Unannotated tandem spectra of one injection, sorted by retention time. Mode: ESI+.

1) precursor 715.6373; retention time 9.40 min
197.132		5
367.300		7
384.333		25
398.344		32
401.361		24
406.331		19
415.364		17
679.579		18
679.613		100
679.662		6
680.608		8
697.610		33
697.648		8
715.638		35

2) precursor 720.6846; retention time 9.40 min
310.317		3
356.299		4
384.324		9
385.327		21
386.335		14
393.376		6
401.353		8
402.359		21
403.359		11
411.323		5
411.345		3
411.386		18
666.590		4
667.603		100
685.572		3
685.612		22
703.626		50

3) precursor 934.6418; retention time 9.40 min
219.175		2
415.175		19
471.240		16
527.305		35
563.228		11
581.235		16
583.369		12
619.288		12
637.305		26
639.425		3
639.467		3
675.352		20
693.366		40
731.401		17
731.428		16
749.424		58
787.480		8
805.459		4
805.492		14
843.560		4
861.529		3
861.578		4
899.589		4
899.613		3
934.637		100

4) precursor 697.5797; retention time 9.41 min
95.083		5
133.102		4
135.119		4
275.283		6
293.286		6
304.261		21
310.318		7
311.307		4
311.322		14
346.309		27
371.321		11
379.366		7
381.395		9
388.357		100
397.387		9
661.604		15
661.641		39
679.577		18
679.609		21
679.664		9
697.588		3

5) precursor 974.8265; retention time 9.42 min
86.099		5
100.114		3
227.177		4
245.189		23
358.264		5
364.374		4
365.353		5
365.368		6
381.383		21
382.362		3
382.386		18
393.345		4
421.345		17
439.345		3
439.367		3
534.436		4
552.449		16
629.468		5
637.507		3
646.623		15
646.649		4
664.617		5
665.516		100

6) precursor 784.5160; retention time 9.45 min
83.052		4
107.054		6
137.132		3
147.082		3
149.131		3
163.075		26
189.101		5
189.166		4
201.166		4
215.183		4
275.101		6
275.264		16
293.281		6
293.300		3
309.194		3
310.310		84
351.159		4
427.355		34
439.355		6
474.318		10
475.294		15
475.338		100
475.409		9
503.339		4
717.486		5
735.470		5
749.489		8
749.568		18
749.612		15
784.516		43

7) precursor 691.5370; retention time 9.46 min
86.098		55
95.087		4
151.061		6
199.183		12
227.176		6
227.183		12
245.188		100
250.192		4
310.304		6
332.293		41
333.296		11
358.272		14
381.275		7
381.300		42
381.356		5
382.303		78
382.335		7
419.364		57
427.299		13
447.333		4
447.357		99
447.398		8
464.415		8
465.373		34
542.430		9
550.465		11
578.437		18
578.466		31
659.455		6
673.490		6

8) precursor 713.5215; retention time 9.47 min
105.069		3
122.099		2
151.147		2
227.175		2
231.178		1
311.311		3
384.307		3
384.327		1
386.341		2
401.339		2
414.366		2
423.363		1
570.438		3
600.419		7
660.546		4
678.523		2
695.471		4
695.591		13
695.623		17
696.538		7
713.521		100

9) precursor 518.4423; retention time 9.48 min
67.057		5
71.089		4
81.071		8
83.087		4
93.073		5
95.088		6
97.102		4
107.086		4
109.100		6
135.113		4
147.119		6
205.197		4
361.201		6
391.355		16
391.376		6
409.360		10
409.378		21
417.243		14
465.393		89
473.315		4
473.343		9
477.346		5
483.374		36
483.400		100

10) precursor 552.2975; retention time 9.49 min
57.037		8
80.052		17
81.076		8
91.062		10
105.071		32
107.049		36
117.092		23
121.067		22
131.050		8
133.066		100
135.077		13
145.064		61
147.081		52
159.082		25
161.059		10
161.100		9
163.075		99
171.080		12
173.098		11
199.105		10
249.150		11
251.103		12
255.109		26
265.119		9
267.162		13
277.123		24
279.149		9
307.134		13
310.305		16
325.142		48
361.194		14
413.157		11
511.304		16
517.284		8
517.458		17
534.490		42

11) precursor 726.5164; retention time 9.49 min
100.113		3
109.101		4
127.111		6
195.036		3
267.201		4
282.278		4
307.262		4
333.239		4
349.340		4
364.360		4
381.386		33
399.327		3
445.333		7
453.345		6
497.321		11
537.537		5
637.416		9
641.447		25
645.623		100
645.664		9
655.501		4
659.441		27
659.468		13
663.638		31
663.669		10
673.501		4
681.622		23
681.655		54
690.643		5
691.478		15
708.547		3
708.579		6
708.615		8
708.645		3
709.549		9
726.513		90

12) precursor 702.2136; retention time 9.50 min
267.001		3
281.050		5
341.018		6
355.070		12
356.304		3
371.101		9
384.325		18
385.330		27
401.352		10
402.355		28
429.089		7
445.120		5
665.596		4
666.598		100
667.608		4
684.608		18

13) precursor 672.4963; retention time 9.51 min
67.054		7
71.091		3
79.054		11
93.071		15
95.088		12
111.078		13
121.060		4
133.061		19
136.115		19
147.080		5
171.105		42
227.126		45
241.147		12
381.226		8
391.284		32
399.239		40
423.359		17
483.358		9
559.504		29
619.519		100
637.346		30
637.476		61
637.532		30
654.479		31
654.598		31
655.445		82

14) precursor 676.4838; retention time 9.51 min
80.055		8
95.086		20
136.064		50
393.322		19
437.283		7
605.457		8
622.518		24
623.458		12
641.494		100
658.499		65
658.531		41
659.470		73
659.606		24
676.478		25

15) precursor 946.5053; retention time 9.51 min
159.092		3
189.101		3
219.176		13
331.099		4
380.149		5
443.302		6
460.334		50
540.259		100
559.306		4
572.271		4
572.301		9
623.393		4
703.324		31
735.337		4
911.580		4
911.640		4
914.479		41
928.642		5
929.562		3
929.644		3
946.507		59

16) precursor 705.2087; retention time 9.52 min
73.046		27
157.101		28
207.032		19
223.067		36
266.991		24
268.999		20
269.990		34
282.057		38
284.054		23
341.033		33
342.020		47
343.011		22
344.028		39
355.074		51
356.064		62
357.064		56
358.066		56
371.103		23
372.097		35
373.097		63
374.096		84
386.335		38
429.090		40
430.085		37
431.085		34
432.088		31
446.114		38
447.130		19
448.110		63
668.615		31
669.582		93
669.612		100
669.633		35
670.496		31
670.612		58
705.200		87

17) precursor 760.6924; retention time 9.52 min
384.326		29
401.350		29
665.598		100
683.592		14
683.614		8
701.612		59
705.514		4
705.641		6
760.696		5

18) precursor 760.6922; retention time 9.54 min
355.299		6
384.326		26
386.343		6
401.351		36
665.541		4
665.596		100
665.649		3
683.614		31
701.612		53
743.592		4

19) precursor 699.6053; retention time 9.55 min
105.069		4
117.069		3
253.187		5
355.305		8
382.309		18
384.306		4
384.330		20
399.341		29
400.244		3
401.355		24
417.347		6
663.576		61
663.622		13
664.547		9
664.594		16
681.596		100
682.524		3
699.595		58

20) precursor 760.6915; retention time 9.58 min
105.070		4
117.070		3
131.085		5
300.226		3
355.299		14
367.296		11
384.326		88
401.350		35
665.596		100
666.608		3
683.605		28
701.584		6
701.621		41
760.686		14

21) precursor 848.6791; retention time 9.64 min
397.341		24
415.365		32
665.605		56
690.034		52
698.559		10
699.044		10
795.567		100
795.591		56
813.555		22
830.599		96
830.688		34
839.680		34

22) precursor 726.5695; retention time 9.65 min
187.106		7
226.140		8
243.167		9
261.186		12
364.363		7
381.387		34
421.376		5
423.318		4
449.376		4
467.386		4
471.346		4
578.422		5
578.456		8
637.573		5
643.574		6
645.622		58
645.647		35
645.681		6
663.591		5
663.630		14
663.653		6
663.678		7
673.544		11
681.653		100
690.609		5
691.509		9
691.533		19
691.552		7
691.587		25
708.543		9
708.597		26
708.663		7
709.447		12
709.536		62
709.598		7
726.567		32

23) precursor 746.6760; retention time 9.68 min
353.283		3
355.303		6
384.328		48
401.354		38
665.597		100
666.617		3
683.610		25
693.597		5
693.617		3
693.648		13
701.624		59
723.601		67

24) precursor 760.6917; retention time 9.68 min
355.301		6
367.297		3
384.326		47
401.351		26
665.600		100
683.602		15
701.581		4
701.619		47

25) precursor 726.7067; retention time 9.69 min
100.112		5
243.171		3
337.273		4
364.355		7
381.363		3
381.380		11
381.398		13
645.627		100
663.638		19
673.506		12
681.658		60
690.583		6
690.630		9
691.533		6
691.575		7
708.560		10
708.586		4
708.612		7
709.554		6
709.598		7

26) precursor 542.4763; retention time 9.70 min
45.041		7
57.072		15
69.073		21
71.089		4
89.060		37
95.085		34
97.099		10
123.121		11
217.196		7
253.207		35
489.467		33
507.419		100
507.458		56
524.491		23
525.379		34

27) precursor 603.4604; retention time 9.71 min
99.046		1
109.062		1
177.122		3
263.167		4
281.222		2
311.263		1
547.424		3
568.437		12
585.475		12
585.495		8
603.452		100

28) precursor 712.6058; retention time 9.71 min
93.069		3
123.123		3
217.198		4
264.265		8
264.280		5
265.247		6
275.243		5
282.283		11
300.306		3
439.358		8
532.472		11
631.516		2
641.519		4
641.560		9
645.622		15
658.549		4
658.579		31
658.628		7
659.522		14
659.543		2
659.580		5
676.529		10
676.561		7
676.585		26
676.611		46
677.495		29
677.528		13
677.552		5
677.571		7
694.506		10
694.571		49
694.607		75
695.498		7
695.565		27
712.604		100

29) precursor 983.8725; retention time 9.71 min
384.331		16
401.354		32
665.597		100
683.589		4
683.613		13
907.620		4
907.675		4
947.822		6
965.817		5
965.865		16
965.907		17
983.880		62

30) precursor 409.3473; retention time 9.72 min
67.056		21
69.072		49
71.092		7
81.068		23
83.087		100
105.071		17
107.090		18
117.069		18
131.091		58
133.067		29
134.068		15
141.078		20
145.100		10
171.118		11
182.087		46
409.344		51

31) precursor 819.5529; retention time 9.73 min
81.073		16
149.134		7
385.331		23
784.640		100
801.482		34
801.538		34
802.652		51
819.562		34

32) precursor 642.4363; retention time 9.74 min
95.085		3
105.070		92
129.056		8
311.261		3
313.280		6
385.301		15
505.356		12
519.333		10
571.537		3
579.504		10
589.482		12
606.530		6
607.473		7
607.501		12
625.409		100
642.445		7

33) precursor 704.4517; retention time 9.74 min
80.050		21
105.069		12
357.301		3
384.325		5
385.325		8
385.344		6
386.336		18
387.331		10
387.349		6
388.350		5
402.353		10
403.363		16
404.371		4
625.412		26
667.633		10
668.607		100
669.624		23
669.658		4
686.477		4
686.587		18
686.620		14
687.616		11
704.442		18

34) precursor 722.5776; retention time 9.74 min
86.098		11
107.084		3
161.136		4
185.168		4
227.183		3
231.174		34
245.179		5
381.311		4
384.336		13
385.321		4
387.335		7
387.345		4
447.403		12
453.334		6
461.370		5
475.395		29
542.449		7
546.470		12
592.455		4
592.481		19
592.515		5
606.486		5
669.589		8
669.611		4
687.529		8
704.513		8
704.591		12
704.636		52
705.497		12
705.546		100
705.612		4
722.577		70

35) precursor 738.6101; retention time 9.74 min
60.086		3
86.096		3
135.113		1
185.163		3
201.170		3
213.168		3
227.176		3
231.169		23
307.216		11
344.258		17
367.249		5
421.378		5
425.337		5
447.416		4
449.369		18
453.353		4
466.417		4
566.443		12
566.464		6
580.449		3
580.476		11
645.539		5
651.571		2
679.479		3
679.501		10
679.543		47
685.562		15
702.649		2
703.507		11
703.561		8
720.638		5
721.540		15
722.566		3
723.595		18
738.606		100

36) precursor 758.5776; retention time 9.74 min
80.051		15
86.100		6
213.158		6
217.198		3
231.169		36
297.240		5
317.244		5
403.368		6
409.338		6
411.354		4
413.353		11
421.372		12
449.369		16
449.392		16
467.373		6
467.400		7
520.453		5
548.462		8
566.438		3
566.465		40
580.477		15
599.492		12
644.561		7
661.525		7
665.629		4
679.536		100
679.570		13
680.539		7
683.620		7
701.631		6
722.572		11
722.640		6
723.552		7
740.586		4
741.572		6
758.572		62

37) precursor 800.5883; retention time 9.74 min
122.096		6
125.094		4
163.144		3
184.072		3
338.342		2
351.277		2
384.316		6
384.335		2
399.331		2
401.351		9
401.364		5
427.362		5
443.310		19
461.325		60
462.339		3
479.334		6
629.473		3
665.580		3
665.603		20
665.635		3
683.583		4
683.647		5
701.601		5
701.635		4
715.516		16
715.550		4
729.520		3
729.586		7
733.521		25
747.485		5
747.536		4
765.572		18
782.585		2
782.625		5
783.524		3
800.589		100

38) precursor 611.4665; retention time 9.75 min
356.075		6
396.373		4
411.362		4
423.319		4
423.360		100
575.457		8
576.478		3
593.534		6

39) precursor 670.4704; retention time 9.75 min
69.072		2
80.052		3
81.071		4
83.050		2
95.094		4
105.070		16
109.105		3
111.043		5
119.084		9
129.056		4
163.147		3
177.084		5
177.127		5
189.164		5
231.178		6
239.240		15
311.264		3
315.199		3
339.275		14
355.297		4
385.298		38
387.341		17
423.367		12
519.362		9
591.496		5
617.485		15
617.519		10
617.556		7
625.408		7
625.423		4
629.416		7
635.516		42
670.477		100

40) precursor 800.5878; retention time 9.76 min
125.095		2
247.176		2
265.177		8
319.235		5
338.329		3
338.343		8
361.271		3
403.383		5
427.348		4
428.374		3
441.343		3
443.322		11
445.350		2
445.368		4
461.324		68
463.363		9
479.335		4
665.579		3
679.589		6
697.482		3
701.479		3
701.613		8
715.500		15
715.527		7
733.508		18
733.538		5
746.598		4
765.613		5
765.627		3
782.580		4
783.661		4
800.579		100

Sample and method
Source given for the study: unidentified soil organisms
MS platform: TripleTOF 5600
This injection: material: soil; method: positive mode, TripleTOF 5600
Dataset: Nitrogen deposition soil samples
Keywords: untargeted soil metabolomics
MassIVE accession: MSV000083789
